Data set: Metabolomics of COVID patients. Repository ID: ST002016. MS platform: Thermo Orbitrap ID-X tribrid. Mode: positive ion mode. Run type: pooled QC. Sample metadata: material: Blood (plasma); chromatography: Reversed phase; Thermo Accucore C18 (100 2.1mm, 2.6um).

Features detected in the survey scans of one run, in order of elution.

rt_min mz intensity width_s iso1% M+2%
0.40 78.949 1.8e5 6 - -
0.41 148.976 4.9e5 8 - -
0.41 79.021 3.1e5 7 - -
0.41 166.949 1.4e5 2 - -
0.42 177.087 5.9e5 6 - -
0.45 120.943 1.0e6 8 - -
0.45 107.049 3.7e5 9 - -
0.45 79.021 3.2e5 2 - -
0.45 158.977 1.6e5 18 - -
0.45 166.949 1.6e5 10 - -
0.46 130.965 1.2e6 19 - -
0.47 74.097 3.4e5 11 7 -
0.49 177.087 5.9e5 4 - -
0.49 79.021 3.0e5 3 - -
0.49 158.977 1.6e5 9 - -
0.52 90.948 1.7e6 4 - -
0.52 148.976 4.6e5 3 - -
0.52 75.946 1.8e5 9 - -
0.53 130.982 4.7e5 35 - -
0.53 107.049 3.5e5 3 - -
0.53 78.949 1.7e5 9 - -
0.55 146.938 6.8e5 8 - -
0.55 122.939 4.4e5 11 - -
0.56 120.943 1.1e6 8 - -
0.56 149.961 6.7e5 7 - -
0.57 116.966 8.0e5 14 - -
0.57 177.087 5.6e5 10 - -
0.58 76.953 4.2e5 11 - -
0.58 74.097 3.3e5 5 - -
0.59 122.939 4.2e5 9 - -
0.61 148.976 5.0e5 8 - -
0.61 75.946 1.5e5 11 - -
0.62 107.049 3.8e5 14 - -
0.64 89.940 1.5e6 6 - -
0.65 72.937 1.1e6 31 - -
0.65 74.097 3.3e5 8 7 -
0.65 166.949 1.5e5 7 - -
0.66 78.949 1.6e5 7 - -
0.67 90.948 1.6e6 7 - -
0.67 195.912 3.8e5 20 - -
0.67 79.021 3.4e5 7 - -
0.68 149.961 6.5e5 3 3 -
0.71 107.001 7.3e5 3 - -
0.71 100.076 2.8e5 14 - -
0.71 184.885 2.6e5 3 - -
0.72 247.893 7.7e5 4 - -
0.72 177.007 3.2e5 4 - -
0.72 204.929 2.8e5 3 - -
0.72 121.065 2.5e5 33 - -
0.72 186.918 2.2e5 4 - -
0.72 238.898 2.1e5 4 - -
0.73 69.983 1.6e6 4 - -
0.73 174.991 1.2e6 4 4 -
0.73 145.941 7.9e5 4 - -
0.73 249.926 7.4e5 4 - -
0.73 129.015 6.5e5 4 10 14
0.73 74.953 5.8e5 4 - -
0.73 275.888 5.3e5 4 - -
0.73 221.931 3.5e5 4 - -
0.73 219.898 3.2e5 4 - -
0.73 146.165 3.1e5 5 - -
0.73 147.025 2.5e5 4 - -
0.73 176.971 2.5e5 4 - -
0.73 231.915 2.4e5 3 - -
0.73 189.007 2.1e5 3 - -
0.73 135.956 1.8e5 4 - -
0.73 293.898 1.6e5 4 - -
0.73 261.005 1.5e5 3 - -
0.73 146.996 1.5e5 3 - -
0.73 242.995 1.5e5 3 - -
0.73 229.893 1.3e6 3 - -
0.73 115.989 1.2e6 4 7 -
0.73 146.938 8.6e5 5 - -
0.73 101.009 6.6e5 4 - -
0.73 231.926 5.2e5 3 - -
0.73 151.009 3.7e5 4 16 -
0.73 92.950 2.7e5 4 - -
0.73 258.973 2.4e5 3 - -
0.73 213.916 2.0e5 4 - -
0.73 163.951 1.6e5 3 - -
0.74 218.984 1.7e6 3 26 32
0.74 230.890 1.5e6 3 - -
0.74 199.941 9.0e5 3 11 -
0.74 234.961 7.8e5 3 10 -
0.74 133.999 7.5e5 4 - -
0.74 182.963 7.2e5 3 17 25
0.74 232.923 6.8e5 3 26 15
0.74 217.952 6.8e5 3 - -
0.74 120.981 5.3e5 4 - -
0.74 248.901 5.2e5 3 - -
0.74 134.958 4.7e5 3 - -
0.74 247.904 4.2e5 3 - -
0.74 106.963 3.8e5 4 - -
0.74 159.014 3.4e5 4 - -
0.74 346.909 2.6e5 3 - -
0.74 362.886 2.0e5 3 - -
0.74 116.947 1.9e5 2 - -
0.74 265.903 1.9e5 4 - -
0.74 315.868 1.8e5 3 - -
0.74 359.851 1.5e5 3 - -
